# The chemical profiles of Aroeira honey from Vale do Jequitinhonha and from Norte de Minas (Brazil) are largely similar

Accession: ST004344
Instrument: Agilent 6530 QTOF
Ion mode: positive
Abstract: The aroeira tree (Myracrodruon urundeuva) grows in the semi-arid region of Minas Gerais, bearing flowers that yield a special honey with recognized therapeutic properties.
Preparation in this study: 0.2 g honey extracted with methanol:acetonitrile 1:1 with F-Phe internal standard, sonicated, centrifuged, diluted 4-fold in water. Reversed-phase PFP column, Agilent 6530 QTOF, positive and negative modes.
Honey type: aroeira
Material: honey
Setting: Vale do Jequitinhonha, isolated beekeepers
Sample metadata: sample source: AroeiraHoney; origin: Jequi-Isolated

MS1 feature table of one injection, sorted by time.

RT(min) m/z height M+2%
2.89 272.967 2.4e3 -
2.89 280.997 1.5e3 -
2.89 453.030 1.0e3 -
2.90 120.056 3.6e3 -
2.90 497.057 3.0e3 -
2.90 451.031 2.2e3 -
2.90 332.967 1.6e3 -
2.90 102.998 1.0e3 -
2.91 205.063 1.9e3 -
2.91 393.100 1.7e3 -
2.91 113.965 1.5e3 -
2.91 333.080 1.4e3 -
2.91 257.057 1.2e3 -
2.92 437.056 2.5e3 -
2.92 114.056 1.3e3 -
2.92 212.926 1.2e3 -
2.92 111.980 1.2e3 -
2.92 271.041 9.8e2 -
2.92 114.969 9.7e2 -
2.92 159.023 1.3e3 -
2.92 364.093 1.3e3 -
2.92 118.919 1.3e3 -
2.92 287.074 1.1e3 -
2.92 280.093 1.0e3 -
2.93 173.029 1.9e3 -
2.93 143.082 1.8e3 -
2.94 244.119 2.1e3 -
2.94 541.174 1.5e3 -
2.94 274.090 1.3e3 -
2.94 122.969 1.3e3 -
2.94 309.131 1.2e3 -
2.94 309.047 1.2e3 -
2.94 423.111 1.1e3 -
2.94 109.944 1.0e3 -
2.94 199.023 9.8e2 -
2.94 495.021 9.5e2 -
2.95 302.145 3.9e3 -
2.95 122.097 2.4e3 -
2.95 279.040 2.4e3 -
2.95 110.067 1.9e3 -
2.95 259.078 1.4e3 -
2.95 138.967 1.3e3 -
2.95 184.971 9.6e2 -
2.96 180.067 1.5e3 -
2.96 273.028 1.5e3 -
2.96 377.106 1.4e3 -
2.96 382.083 1.3e3 -
2.96 409.136 1.2e3 -
2.96 343.062 1.2e3 -
2.96 194.996 9.5e2 -
2.97 149.064 1.4e3 -
2.97 261.033 1.3e3 -
2.97 185.041 4.0e3 -
2.97 247.078 2.2e3 -
2.97 459.123 1.8e3 -
2.97 348.130 1.5e3 -
2.97 158.118 1.2e3 -
2.97 441.297 1.2e3 -
2.97 204.084 1.2e3 -
2.97 233.134 1.1e3 -
2.98 126.092 3.2e3 -
2.98 180.975 1.7e3 -
2.98 149.058 1.5e3 -
2.98 126.969 1.4e3 -
2.98 128.985 1.0e3 -
2.98 168.961 9.8e2 -
2.99 272.965 2.0e3 -
2.99 126.056 1.9e3 -
2.99 144.981 1.8e3 -
2.99 322.150 1.5e3 -
2.99 433.024 1.4e3 -
3.00 265.024 4.0e3 -
3.00 288.107 1.2e3 -
3.00 120.952 1.2e3 -
3.00 460.205 1.1e3 -
3.01 185.003 1.1e3 -
3.01 295.010 1.0e3 -
3.02 316.995 3.1e3 -
3.02 140.962 1.9e3 -
3.02 244.942 1.9e3 -
3.02 150.078 1.8e3 -
3.02 156.959 1.4e3 -
3.02 622.257 1.3e3 -
3.03 239.016 1.6e3 -
3.03 249.045 1.5e3 -
3.03 213.084 1.4e3 -
3.04 182.963 1.0e3 -
3.04 283.000 9.8e2 -
3.05 202.108 2.4e3 -
3.05 281.071 2.1e3 -
3.05 278.122 1.5e3 -
3.05 509.150 1.5e3 -
3.05 114.062 1.0e3 -
3.05 156.981 9.4e2 -
3.06 172.097 3.5e3 -
3.06 100.933 1.7e3 -
3.06 511.164 1.1e3 -
3.07 187.020 2.0e3 -
3.07 241.944 1.9e3 -
3.07 213.123 1.2e3 -
3.08 261.098 2.6e3 -
3.08 217.070 1.1e3 -
3.08 207.030 1.0e3 -
3.08 189.014 9.5e2 -
3.08 261.096 2.7e3 -
3.08 203.104 1.5e3 -
3.08 112.994 1.1e3 -
3.08 127.070 1.0e3 -
3.09 254.995 1.9e3 -
3.09 116.932 1.2e3 -
3.09 417.051 1.1e3 -
3.10 109.052 2.0e3 -
3.10 110.070 1.6e3 -
3.10 314.087 1.3e3 -
3.10 261.029 9.9e2 -
3.11 156.103 1.6e3 -
3.11 427.078 1.2e3 -
3.11 303.120 1.2e3 -
3.11 437.127 1.0e3 -
3.11 314.082 9.6e2 -
3.12 128.107 1.4e3 -
3.12 174.112 1.2e3 -
3.13 393.101 2.5e3 -
3.13 170.082 1.2e3 -
3.13 382.148 1.1e3 -
3.14 349.113 2.0e3 -
3.14 329.088 1.6e3 -
3.14 298.114 1.6e3 -
3.14 417.047 1.2e3 -
3.14 242.063 1.1e3 -
3.14 122.097 2.9e3 -
3.14 109.944 1.9e3 -
3.14 122.966 1.4e3 -
3.14 160.097 1.1e3 -
3.14 235.136 9.8e2 -
3.14 142.991 9.5e2 -
3.16 289.091 3.0e3 -
3.16 279.160 1.6e3 -
3.16 102.092 1.0e3 -
3.16 142.950 9.9e2 -
3.17 161.066 2.8e3 -
3.17 367.107 1.8e3 -
3.17 246.135 1.0e3 -
3.17 332.965 9.8e2 -
3.18 261.041 1.4e3 -
3.18 124.990 1.3e3 -
3.18 201.010 1.3e3 -
3.18 182.082 1.3e3 -
3.18 272.964 1.3e3 -
3.18 179.071 1.2e3 -
3.19 245.121 2.5e3 -
3.19 198.113 2.0e3 -
3.19 236.149 1.9e3 -
3.19 303.120 1.3e3 -
3.19 219.048 1.0e3 -
3.19 381.144 3.5e3 -
3.19 114.092 1.5e3 -
3.19 479.174 1.1e3 -
3.19 129.104 9.5e2 -
3.20 204.058 1.8e3 -
3.20 279.038 1.2e3 -
3.20 182.964 9.9e2 -
3.21 943.994 1.2e3 -
3.21 287.075 1.1e3 -
3.21 127.074 9.9e2 -
3.21 247.035 9.7e2 -
3.22 217.124 1.7e3 -
3.22 305.124 9.6e2 -
3.23 162.074 1.9e3 -
3.23 116.930 1.1e3 -
3.23 205.064 9.6e2 -
3.24 162.076 2.5e3 -
3.24 303.154 1.4e3 -
3.24 185.042 1.3e3 -
3.24 249.046 1.0e3 -
3.24 298.107 9.7e2 -
3.25 359.097 3.0e3 -
3.26 246.131 1.6e3 -
3.26 142.994 1.0e3 -
3.26 363.095 1.0e3 -
3.26 119.087 9.8e2 -
3.27 140.959 1.7e3 -
3.27 241.946 1.7e3 -
3.27 174.992 1.1e3 -
3.30 109.943 2.4e3 -
3.30 109.100 1.5e3 -
3.30 152.904 1.3e3 -
3.30 104.110 1.1e3 -
3.30 122.096 4.0e3 -
3.30 161.061 2.6e3 -
3.30 122.967 2.3e3 -
3.30 261.040 1.2e3 -
3.30 114.065 1.0e3 -
3.30 341.264 1.0e3 -
3.30 201.010 9.9e2 -
3.30 275.072 9.5e2 -
3.31 261.095 3.8e3 -
3.31 121.029 3.7e3 -
3.31 393.099 1.3e3 -
3.31 255.268 1.2e3 -
3.31 394.300 1.1e3 -
3.31 172.096 1.1e3 -
3.32 273.184 1.6e3 -
3.32 161.097 1.1e3 -
3.33 234.140 2.0e3 -
3.33 142.087 1.9e3 -
3.33 368.145 1.1e3 -
3.33 203.098 1.0e3 -
3.34 259.081 2.3e3 -
3.34 217.068 2.1e3 -
3.34 126.969 1.2e3 -
3.34 464.373 1.2e3 -
3.35 107.086 9.5e2 -
3.35 156.072 1.3e3 -
3.35 174.992 1.2e3 -
3.35 205.066 1.1e3 -
3.36 141.003 1.2e3 -
3.36 185.037 1.0e3 -
3.37 398.202 3.6e3 -
3.37 114.055 3.0e3 -
3.37 276.092 3.0e3 -
3.37 424.182 2.8e3 -
3.37 317.120 2.7e3 -
3.37 130.123 2.3e3 -
3.37 349.111 1.8e3 -
3.37 286.091 1.8e3 -
3.37 200.128 1.7e3 -
3.37 158.118 1.5e3 -
3.37 282.120 1.5e3 -
3.37 122.056 1.3e3 -
3.37 364.099 1.2e3 -
3.37 154.049 1.2e3 -
3.37 135.048 1.1e3 -
3.37 126.057 1.0e3 -
3.38 226.072 3.9e3 -
3.38 312.114 3.2e3 -
3.38 329.085 3.2e3 -
3.38 192.066 2.8e3 -
3.38 107.051 2.5e3 -
3.38 303.068 2.3e3 -
3.38 331.101 2.0e3 -
3.38 142.051 1.5e3 -
3.38 460.156 1.5e3 -
3.38 180.067 1.4e3 -
3.38 145.010 1.2e3 -
3.38 555.154 1.2e3 -
3.38 159.065 1.1e3 -
3.38 164.073 1.1e3 -
3.38 476.135 1.0e3 -
3.39 398.157 1.6e3 -
3.39 102.128 1.5e3 -
3.40 158.155 1.7e3 -
3.40 125.928 1.6e3 -
3.40 338.343 9.7e2 -
3.41 297.241 3.1e3 -
3.41 329.173 2.9e3 -
3.41 315.157 2.0e3 -
3.41 162.075 1.2e3 -
3.41 135.080 9.7e2 -
3.41 313.179 9.6e2 -
3.41 414.271 2.9e3 -
3.41 325.272 1.4e3 -
3.41 109.101 1.3e3 -
3.41 124.991 1.2e3 -
3.42 303.149 1.1e3 -
3.43 393.298 3.4e3 -
3.43 207.033 9.5e2 -
3.44 140.985 1.2e3 -
3.44 241.019 9.7e2 -
3.45 371.316 1.3e3 -
3.46 425.216 1.0e3 -
3.46 176.084 9.9e2 -
3.46 204.057 1.3e3 -
3.47 140.958 2.1e3 -
3.47 134.062 1.9e3 -
3.48 391.285 3.7e3 -
3.48 138.964 2.0e3 -
3.48 204.056 1.5e3 -
3.48 174.993 1.0e3 -
3.48 234.149 1.0e3 -
3.49 102.943 1.1e3 -
3.49 201.010 9.5e2 -
3.50 146.081 1.3e3 -
3.51 111.046 1.4e3 -
3.51 254.997 1.4e3 -
3.51 105.034 1.2e3 -
3.51 114.067 1.1e3 -
3.52 279.158 2.0e3 -
3.53 166.959 1.5e3 -
3.53 234.987 9.9e2 -
3.54 279.161 1.8e3 -
3.54 130.992 1.2e3 -
3.55 109.944 2.0e3 -
3.55 111.043 1.1e3 -
3.55 107.070 1.0e3 -
3.55 136.062 1.0e3 -
3.56 122.097 1.8e3 -
3.56 144.103 1.0e3 -
3.56 422.324 9.8e2 -
3.57 353.303 1.9e3 -
3.57 394.301 1.1e3 -
3.58 219.145 1.1e3 -
3.59 110.070 1.6e3 -
3.59 441.298 1.3e3 -
3.59 169.007 1.0e3 -
3.60 174.991 1.1e3 -
3.62 254.995 1.4e3 -
3.62 196.952 1.1e3 -
3.62 140.984 1.0e3 -
3.62 271.265 9.6e2 -
3.63 366.110 1.1e3 -
3.64 314.086 2.7e3 -
3.64 110.061 1.1e3 -
3.65 419.315 1.3e3 -
3.65 126.967 1.3e3 -
3.65 141.958 1.1e3 -
3.66 240.943 2.6e3 -
3.66 238.071 1.5e3 -
3.66 112.956 1.4e3 -
3.66 219.015 1.2e3 -
3.66 142.907 1.1e3 -
3.67 180.974 1.1e3 -
3.68 130.050 2.9e3 -
3.68 382.146 1.0e3 -
3.68 122.963 2.0e3 -
3.68 125.928 1.2e3 -
3.69 122.097 3.1e3 -
3.69 109.944 2.5e3 -
3.69 329.174 1.7e3 -
3.70 303.150 1.0e3 -
3.70 107.069 1.0e3 -
3.71 185.042 1.0e3 -
3.72 149.060 1.9e3 -
3.72 137.047 1.8e3 -
3.72 256.081 1.1e3 -
3.73 392.288 1.3e3 -
3.73 137.963 1.0e3 -
3.73 234.148 1.5e3 -
3.74 158.998 1.3e3 -
3.75 126.968 1.4e3 -
3.75 112.955 1.2e3 -
3.79 142.996 1.3e3 -
3.79 126.949 1.0e3 -
3.79 249.043 9.6e2 -
3.79 407.121 9.5e2 -
3.79 152.982 1.6e3 -
3.79 140.986 1.1e3 -
3.80 250.085 1.5e3 -
3.80 204.058 1.3e3 -
3.81 116.071 3.6e3 -
3.82 122.966 1.8e3 -
3.82 109.944 1.8e3 -
3.82 134.895 1.5e3 -
3.82 111.045 1.2e3 -
3.82 146.079 1.1e3 -
3.82 151.028 9.7e2 -
3.83 122.097 2.6e3 -
3.83 105.034 1.0e3 -
3.84 273.184 1.5e3 -
3.84 137.966 1.1e3 -
3.84 245.074 9.7e2 -
3.85 271.263 1.2e3 -
3.85 382.150 1.0e3 -
3.85 407.114 9.6e2 -
3.86 441.803 1.2e3 -
3.86 179.071 1.1e3 -
3.86 255.269 1.0e3 -
3.87 122.056 1.6e3 -
3.88 279.159 1.9e3 -
3.89 133.065 1.2e3 -
3.89 145.050 1.5e3 -
3.89 267.057 1.0e3 -
3.90 113.035 2.9e3 -
3.91 339.127 4.1e3 -
3.91 174.993 1.1e3 -
3.91 125.023 1.0e3 -
3.92 193.930 1.0e3 -
3.94 130.051 3.1e3 -
3.95 275.109 1.0e3 -
3.95 236.151 1.3e3 -
3.96 122.097 2.5e3 -
3.96 109.944 2.0e3 -
3.96 140.958 1.9e3 -
3.96 102.128 1.1e3 -
3.97 138.964 2.8e3 -
3.97 175.919 1.4e3 -
3.97 137.964 1.1e3 -
3.98 137.047 2.0e3 -
4.00 140.984 1.2e3 -
4.00 144.102 1.0e3 -
4.00 384.193 1.0e3 -
4.00 140.999 9.5e2 -
4.01 161.060 2.2e3 -
4.01 144.981 1.4e3 -
4.01 152.983 1.2e3 -
4.02 141.959 1.2e3 -
4.03 110.009 1.8e3 -
4.03 407.120 1.3e3 -
4.04 241.944 2.0e3 -
4.04 204.056 1.0e3 -
